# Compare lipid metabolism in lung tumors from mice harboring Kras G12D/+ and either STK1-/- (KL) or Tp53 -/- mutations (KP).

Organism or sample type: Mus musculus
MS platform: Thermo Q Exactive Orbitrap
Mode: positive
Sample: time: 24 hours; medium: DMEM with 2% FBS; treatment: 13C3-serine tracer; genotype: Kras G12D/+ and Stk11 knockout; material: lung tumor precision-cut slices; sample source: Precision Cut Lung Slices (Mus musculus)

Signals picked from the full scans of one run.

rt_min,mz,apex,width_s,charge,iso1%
14.07,837.682,3.3e7,10,1,52
14.07,1630.393,1.3e7,5,1,106
14.14,622.613,6.3e7,5,1,47
14.14,604.603,5.7e7,5,1,51
14.15,841.715,2.8e7,15,1,54
14.16,922.786,2.7e8,24,1,66
14.18,555.535,3.5e7,6,1,35
14.18,637.662,2.3e7,6,1,44
14.18,769.702,2.2e7,15,1,48
14.19,655.673,3.2e7,6,1,42
14.21,570.546,8.5e6,6,1,36
14.22,648.629,2.2e8,7,1,49
14.22,630.619,1.8e8,7,1,49
14.22,670.611,1.7e7,13,1,47
14.23,668.625,1.4e7,16,-,-
14.26,666.619,1.2e8,15,1,50
14.28,843.719,1.8e7,13,1,47
14.28,927.741,1.5e7,15,1,67
14.28,671.574,8.9e6,14,1,45
14.28,814.713,8.9e6,6,-,-
14.29,579.535,9.2e7,6,1,41
14.29,614.572,5.7e7,6,1,40
14.32,884.770,2.0e7,21,1,59
14.32,628.551,1.1e7,6,-,-
14.33,753.428,3.1e7,6,1,37
14.35,537.524,1.3e8,6,1,39
14.35,555.535,9.7e7,6,1,39
14.35,572.561,7.6e7,6,1,40
14.35,577.517,1.8e7,6,1,36
14.35,844.679,1.2e7,16,-,-
14.36,631.566,1.0e7,6,1,41
14.40,972.802,3.0e7,21,1,69
14.43,996.802,1.1e7,18,1,69
14.43,670.577,9.5e6,6,-,-
14.44,674.645,9.4e6,7,1,53
14.45,626.636,8.9e7,6,1,41
14.45,918.695,1.2e7,9,1,54
14.46,817.716,9.1e7,9,1,68
14.46,624.629,4.6e7,6,-,-
14.46,625.633,4.5e7,6,-,-
14.47,640.588,3.3e7,7,1,44
14.48,605.550,3.0e7,6,1,37
14.48,632.634,1.2e7,8,1,46
14.49,852.648,8.6e6,7,1,58
14.50,668.655,1.0e7,6,1,55
14.51,598.577,2.4e7,7,1,38
14.51,581.550,1.8e7,7,1,37
14.52,563.540,1.7e7,7,1,40
14.52,654.566,9.2e6,7,-,-
14.53,648.593,2.2e7,6,1,48
14.53,631.566,1.0e7,7,1,45
14.55,652.651,7.8e7,6,1,39
14.55,650.645,6.9e7,6,-,-
14.55,651.648,5.3e7,6,-,-
14.56,829.715,1.8e7,9,1,51
14.57,728.582,1.4e7,6,1,53
14.57,636.629,1.8e7,6,1,44
14.57,646.577,9.4e6,7,-,-
14.58,618.618,1.6e7,6,1,47
14.60,672.593,3.0e7,6,1,49
14.60,655.567,7.8e6,14,1,46
14.62,894.696,2.1e7,8,1,55
14.62,856.776,1.5e7,21,1,63
14.63,898.782,3.9e8,34,1,59
14.63,876.802,1.2e8,29,1,61
14.63,860.770,2.8e7,20,-,-
14.63,903.741,1.5e7,16,1,59
14.63,927.821,1.3e7,24,-,-
14.65,926.817,1.9e7,25,-,-
14.65,861.774,1.6e7,20,1,34
14.69,878.808,2.2e7,29,-,-
14.69,870.695,1.4e7,11,1,54
14.73,827.710,1.5e7,20,1,59
14.73,869.734,1.4e7,20,1,57
14.74,822.755,5.7e8,37,1,58
14.77,826.767,1.0e7,38,-,-
14.82,680.582,1.6e7,6,1,46
14.88,901.804,3.5e7,28,1,33
14.88,950.816,1.2e7,34,-,-
14.89,924.792,2.2e7,23,-,-
14.93,900.782,1.7e7,12,1,26
14.94,896.771,1.0e9,19,1,62
14.94,792.708,1.3e7,13,1,57
14.94,917.699,8.3e6,22,-,-
14.95,901.725,4.5e7,20,1,68
14.95,795.718,3.1e7,12,1,54
14.95,551.503,7.9e6,33,-,-
15.04,843.730,1.8e7,18,1,47
15.08,650.645,3.9e8,7,1,52
15.08,632.634,3.2e8,7,1,52
15.08,1300.283,8.4e6,5,1,103
15.10,672.626,1.4e7,7,1,51
15.18,676.660,1.2e7,6,1,51
15.21,920.752,1.4e7,12,-,-
15.21,846.695,9.4e6,10,-,-
15.22,845.734,2.1e7,15,1,54
15.24,916.739,1.3e7,12,1,69
15.25,919.749,2.3e7,12,-,-
15.25,842.724,1.4e7,20,-,-
15.26,903.741,1.1e7,17,1,61
